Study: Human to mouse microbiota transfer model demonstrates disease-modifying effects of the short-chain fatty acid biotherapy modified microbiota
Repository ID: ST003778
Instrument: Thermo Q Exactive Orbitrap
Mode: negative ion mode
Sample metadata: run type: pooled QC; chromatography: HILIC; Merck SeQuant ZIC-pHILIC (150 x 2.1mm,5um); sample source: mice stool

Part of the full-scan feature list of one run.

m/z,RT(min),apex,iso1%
309.146,4.71,2.2e6,-
241.115,4.71,2.0e6,-
360.211,4.71,1.9e6,-
201.113,4.71,1.8e6,-
415.186,4.71,1.8e6,-
403.200,4.71,1.6e6,-
207.086,4.71,1.5e6,-
303.218,4.71,1.5e6,-
417.249,4.71,1.4e6,-
120.012,4.71,1.4e6,-
339.179,4.71,1.3e6,-
202.129,4.71,1.3e6,-
583.291,4.72,2.9e6,-
215.618,4.72,2.7e6,-
323.659,4.72,2.6e6,-
323.161,4.72,2.3e6,-
293.133,4.72,1.9e6,-
172.612,4.72,1.9e6,-
469.225,4.72,1.7e6,-
241.134,4.72,1.3e6,-
243.125,4.72,1.2e6,-
271.129,4.74,2.6e6,-
276.639,4.74,1.7e6,-
204.107,4.74,1.3e6,-
304.117,4.75,1.9e6,-
266.127,4.75,1.2e6,-
605.405,4.80,1.3e6,-
391.210,4.80,1.1e6,-
456.357,4.81,1.2e6,-
365.233,4.83,2.0e6,-
333.147,4.83,1.4e6,-
419.183,4.83,1.0e6,-
237.113,4.84,2.2e6,-
357.167,4.84,2.1e6,-
465.324,4.84,2.1e6,-
275.114,4.84,2.1e6,-
326.172,4.84,1.8e6,-
522.245,4.84,1.5e6,-
387.152,4.84,1.5e6,-
422.264,4.84,1.4e6,-
334.177,4.84,1.1e6,-
487.308,4.84,9.9e5,-
403.207,4.84,9.8e5,-
367.176,4.84,9.1e5,-
199.098,4.84,8.8e5,-
341.175,4.84,7.3e5,-
619.422,4.84,6.8e5,-
289.112,4.86,2.7e6,-
401.217,4.86,2.4e6,-
272.093,4.86,2.3e6,-
379.212,4.86,2.3e6,-
403.233,4.86,2.0e6,-
405.162,4.86,2.0e6,-
356.183,4.86,2.0e6,-
357.214,4.86,2.0e6,-
263.140,4.86,1.9e6,-
157.087,4.86,1.9e6,-
266.127,4.86,1.9e6,-
325.141,4.86,1.7e6,-
364.187,4.86,1.7e6,-
425.289,4.86,1.7e6,-
169.087,4.86,1.6e6,-
539.250,4.86,1.6e6,-
351.155,4.86,1.6e6,-
261.171,4.86,1.6e6,-
653.339,4.86,1.6e6,-
319.131,4.86,1.6e6,-
315.145,4.86,1.5e6,-
275.187,4.86,1.5e6,-
533.261,4.86,1.5e6,-
202.076,4.86,1.4e6,-
299.186,4.86,1.4e6,-
281.140,4.86,1.4e6,-
380.176,4.86,1.4e6,-
308.114,4.86,1.4e6,-
193.070,4.86,1.4e6,-
297.146,4.86,1.4e6,-
332.116,4.86,1.3e6,-
272.136,4.86,1.3e6,-
422.193,4.86,1.2e6,-
417.249,4.86,1.2e6,-
313.165,4.86,1.2e6,-
340.188,4.86,1.2e6,-
279.087,4.86,1.2e6,-
129.092,4.86,1.1e6,-
277.073,4.86,1.1e6,-
448.237,4.86,1.1e6,-
358.143,4.86,1.1e6,-
384.211,4.86,1.1e6,-
360.156,4.86,1.0e6,-
253.144,4.86,1.0e6,-
347.077,4.86,1.0e6,-
443.227,4.86,1.0e6,-
321.146,4.86,9.9e5,-
243.160,4.86,9.9e5,-
351.217,4.86,9.1e5,-
408.149,4.86,8.8e5,-
456.261,4.86,8.4e5,-
173.118,4.86,7.7e5,-
314.107,4.86,7.5e5,-
554.283,4.87,2.8e6,-
224.609,4.87,2.6e6,-
318.151,4.87,2.4e6,-
315.181,4.87,2.2e6,-
219.588,4.87,2.0e6,-
393.265,4.87,1.9e6,-
214.108,4.87,1.8e6,-
261.128,4.87,1.8e6,-
369.192,4.87,1.7e6,-
341.117,4.87,1.6e6,-
201.113,4.87,1.5e6,-
355.176,4.87,1.5e6,-
377.173,4.87,1.4e6,-
289.166,4.87,1.4e6,-
257.176,4.87,1.4e6,-
317.115,4.87,1.3e6,-
319.213,4.87,1.3e6,-
264.624,4.87,1.3e6,-
489.236,4.87,1.1e6,-
435.176,4.87,9.8e5,-
287.056,4.87,9.7e5,-
337.162,4.87,9.2e5,-
213.113,4.87,9.1e5,-
269.115,4.87,8.3e5,-
362.170,4.87,8.0e5,-
332.164,4.87,7.8e5,-
234.077,4.87,7.4e5,-
226.108,4.87,7.0e5,-
423.176,4.89,2.9e6,-
393.167,4.89,2.6e6,-
324.157,4.89,2.5e6,-
503.250,4.89,2.0e6,-
319.074,4.89,2.0e6,43
404.194,4.89,1.5e6,-
375.203,4.89,1.4e6,-
465.235,4.89,1.4e6,-
301.165,4.89,1.4e6,-
245.139,4.89,1.2e6,-
367.151,4.89,1.2e6,-
399.202,4.89,1.2e6,-
269.140,4.89,1.2e6,-
284.113,4.89,1.2e6,-
211.081,4.89,1.2e6,-
291.108,4.89,1.1e6,-
329.067,4.89,1.0e6,-
303.182,4.89,9.5e5,-
227.104,4.89,9.1e5,-
309.098,4.89,8.6e5,-
251.613,4.89,7.7e5,-
385.186,4.89,7.7e5,-
343.177,4.90,2.4e6,-
381.228,4.90,2.2e6,-
115.076,4.90,2.1e6,-
299.149,4.90,1.9e6,-
373.187,4.90,1.7e6,-
316.187,4.90,1.6e6,-
379.249,4.90,1.6e6,-
349.201,4.90,1.5e6,-
353.172,4.92,2.4e6,-
371.219,4.92,2.3e6,-
278.103,4.92,1.5e6,-
185.106,4.92,1.4e6,-
200.093,4.92,1.3e6,-
312.157,4.92,9.6e5,-
237.124,4.92,9.3e5,-
377.088,4.93,1.2e6,-
307.083,4.93,1.1e6,-
639.156,4.93,1.1e6,-
393.287,4.93,7.9e5,-
229.119,4.93,6.5e5,-
224.093,4.95,1.8e6,-
294.098,4.95,1.3e6,-
257.067,4.95,1.3e6,-
337.093,4.95,1.1e6,-
227.093,4.95,1.1e6,-
175.098,4.95,1.0e6,-
426.160,4.95,8.7e5,-
241.119,4.95,8.6e5,-
243.135,4.95,7.1e5,-
363.180,4.95,6.9e5,-
256.065,4.97,2.1e6,-
325.093,4.97,1.3e6,-
465.302,4.97,9.2e5,-
327.103,4.97,8.5e5,-
348.109,4.97,7.4e5,-
338.172,4.97,4.2e5,-
254.102,4.98,1.8e6,-
215.140,4.98,1.2e6,-
252.088,4.98,8.6e5,-
319.132,4.98,6.8e5,-
254.067,4.98,6.2e5,-
184.098,4.98,5.5e5,-
299.128,4.98,5.3e5,-
310.142,4.98,4.6e5,-
293.151,5.00,2.0e6,-
293.067,5.00,1.9e6,-
339.072,5.00,9.6e5,-
225.077,5.00,8.8e5,-
265.072,5.00,8.4e5,-
367.103,5.00,7.8e5,-
